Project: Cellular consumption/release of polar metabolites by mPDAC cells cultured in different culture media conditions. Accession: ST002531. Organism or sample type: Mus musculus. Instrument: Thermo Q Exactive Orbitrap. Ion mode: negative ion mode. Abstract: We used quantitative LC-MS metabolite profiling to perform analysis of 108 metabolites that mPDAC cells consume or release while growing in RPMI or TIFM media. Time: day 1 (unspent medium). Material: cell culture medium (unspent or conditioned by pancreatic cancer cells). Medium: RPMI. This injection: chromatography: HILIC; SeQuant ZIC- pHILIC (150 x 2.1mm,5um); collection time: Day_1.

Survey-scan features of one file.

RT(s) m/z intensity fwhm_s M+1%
12 94.978 2.7e4 10 -
14 662.400 1.9e4 11 -
16 424.042 2.7e4 10 -
18 94.993 1.8e4 21 -
19 116.932 2.5e4 6 -
19 638.130 2.4e4 15 -
20 553.812 1.9e4 6 -
26 115.004 3.6e4 15 -
27 76.971 1.1e5 10 -
27 865.172 2.1e4 23 -
29 662.400 1.8e4 5 -
32 94.994 1.7e4 16 -
34 141.925 3.7e4 16 -
34 335.041 1.8e4 9 -
35 424.034 2.6e4 7 -
36 94.985 3.0e4 12 -
37 137.941 2.1e4 23 -
40 638.126 2.6e4 18 -
44 159.535 3.3e4 21 -
47 184.969 3.5e4 64 -
49 104.004 2.8e4 9 -
49 638.134 2.5e4 11 -
52 90.010 1.8e4 12 -
53 94.978 3.3e4 29 -
54 76.971 1.0e5 16 -
54 553.859 1.8e4 6 -
55 424.047 2.5e4 10 -
59 104.004 2.3e4 18 -
60 204.915 1.8e4 86 -
61 115.004 3.4e4 7 -
61 638.110 2.5e4 11 -
61 159.589 1.7e4 16 -
64 331.002 1.7e4 50 -
64 380.865 1.7e4 13 -
65 662.404 1.8e4 27 -
66 159.534 3.2e4 7 -
66 168.051 2.0e4 45 -
66 553.807 2.0e4 9 -
70 485.137 3.0e4 19 -
71 197.959 3.3e4 16 -
71 865.164 1.8e4 46 -
72 141.925 4.1e4 38 -
74 480.868 1.9e4 80 -
75 115.922 2.0e4 39 -
77 865.186 1.8e4 29 -
87 411.093 4.6e4 83 -
87 162.961 2.3e4 27 -
87 662.400 1.8e4 17 -
88 159.534 3.0e4 13 -
89 232.926 4.9e4 100 -
89 277.966 2.8e4 53 -
89 104.004 2.0e4 11 -
89 206.952 1.7e4 44 -
91 310.904 2.0e4 13 -
91 335.054 1.8e4 9 -
93 94.985 3.4e4 9 -
93 248.082 2.5e4 26 -
93 414.879 1.9e4 32 -
93 85.005 1.8e4 40 -
94 174.956 3.7e4 81 -
94 154.949 3.5e4 69 -
96 105.937 3.6e4 86 -
97 502.850 1.8e4 23 -
98 107.935 2.1e4 66 -
98 117.057 1.8e4 44 -
99 499.153 2.5e4 53 -
99 294.906 1.8e4 23 -
100 335.028 1.7e4 7 -
103 208.936 4.7e4 12 -
104 76.971 1.4e5 68 -
105 91.023 2.3e4 12 -
106 238.110 3.9e4 7 -
106 133.993 3.5e4 7 -
106 184.063 3.2e4 7 -
106 92.035 3.1e4 27 -
106 240.145 2.8e4 6 -
106 85.013 2.8e4 12 -
106 140.073 2.5e4 17 -
106 112.986 2.4e4 7 -
106 138.021 2.0e4 12 -
108 96.010 1.0e5 53 -
108 902.680 6.9e4 6 -
108 820.579 5.0e4 5 -
108 91.031 3.9e4 7 -
110 785.645 1.9e5 13 -
110 874.659 1.1e5 9 -
111 395.247 2.0e5 6 -
111 878.687 1.6e5 15 -
111 316.183 1.0e5 7 -
112 283.245 2.0e5 9 -
112 881.678 1.8e5 21 -
112 74.763 6.0e4 5 -
113 797.637 1.8e5 13 -
113 890.743 1.3e5 14 -
113 411.494 1.3e5 12 -
115 353.203 2.2e5 15 -
115 237.872 1.3e5 7 -
115 258.243 1.2e5 20 -
115 506.356 1.2e5 7 -
115 201.636 9.7e4 20 -
115 74.240 7.5e4 8 -
116 115.994 2.0e5 8 -
116 423.933 1.9e5 17 -
116 85.214 1.9e5 12 -
116 701.446 1.9e5 14 -
116 210.349 1.8e5 14 -
116 294.400 1.8e5 21 -
116 92.470 1.7e5 19 -
116 169.100 1.6e5 63 -
116 121.884 1.6e5 12 -
116 96.978 1.6e5 100 -
116 115.602 1.5e5 13 -
116 197.527 1.5e5 16 -
116 144.137 1.5e5 15 -
116 250.850 1.5e5 17 -
116 254.238 1.5e5 14 -
116 149.316 1.5e5 19 -
116 384.523 1.5e5 14 -
116 211.733 1.4e5 8 -
116 128.692 1.4e5 14 -
116 159.532 1.4e5 9 -
116 536.290 1.3e5 14 -
116 162.539 1.3e5 16 -
116 121.234 1.3e5 13 -
116 134.896 1.3e5 8 -
116 173.090 1.3e5 15 -
116 301.904 1.3e5 17 -
116 465.292 1.3e5 9 -
116 85.251 1.2e5 9 -
116 108.137 1.2e5 16 -
116 89.206 1.2e5 15 -
116 104.413 1.1e5 20 -
116 74.843 1.0e5 20 -
116 94.774 1.0e5 17 -
116 176.458 1.0e5 17 -
116 150.205 9.7e4 15 -
116 74.230 9.5e4 10 -
116 87.592 9.0e4 21 -
117 367.234 2.2e5 15 -
117 662.392 2.1e5 20 -
117 312.301 2.1e5 14 -
117 159.472 2.1e5 13 -
117 469.734 1.9e5 15 -
117 256.743 1.9e5 12 -
117 523.382 1.8e5 20 -
117 871.693 1.7e5 13 -
117 775.626 1.7e5 13 -
117 323.192 1.6e5 19 -
117 755.663 1.6e5 20 -
117 699.304 1.5e5 12 -
117 146.693 1.5e5 17 -
117 245.159 1.5e5 15 -
117 184.704 1.4e5 15 -
117 541.273 1.4e5 13 -
117 136.086 1.4e5 19 -
117 192.244 1.4e5 14 -
117 117.435 1.3e5 16 -
117 287.175 1.3e5 17 -
117 81.552 1.2e5 17 -
117 82.637 1.1e5 14 -
117 109.795 1.1e5 17 -
117 90.031 1.1e5 10 -
117 97.521 1.1e5 20 -
117 85.221 1.1e5 16 -
117 74.222 9.8e4 10 -
117 107.594 9.7e4 9 -
117 113.227 9.4e4 22 -
117 74.235 8.2e4 12 -
118 159.587 2.2e5 16 -
118 283.287 2.0e5 10 -
118 423.940 2.0e5 9 -
118 350.364 1.9e5 13 -
118 216.294 1.6e5 16 -
118 119.313 1.6e5 17 -
118 264.924 1.6e5 8 -
118 159.526 1.5e5 13 -
118 152.923 1.5e5 15 -
118 273.631 1.3e5 10 -
118 232.614 1.3e5 16 -
118 188.418 1.3e5 17 -
118 97.989 1.2e5 22 -
118 742.616 1.2e5 13 -
118 168.752 1.2e5 19 -
118 71.762 1.1e5 15 -
118 119.947 1.1e5 13 -
118 73.602 1.1e5 16 -
118 686.428 1.1e5 14 -
118 90.446 1.1e5 13 -
118 91.041 1.0e5 20 -
118 85.216 9.6e4 10 -
118 123.869 9.1e4 20 -
118 102.876 9.0e4 19 -
118 98.818 8.2e4 19 -
119 684.553 2.1e5 14 -
119 627.436 2.0e5 9 -
119 197.028 1.9e5 17 -
119 875.668 1.9e5 20 -
119 464.270 1.7e5 9 -
119 586.760 1.6e5 17 -
119 395.755 1.6e5 9 -
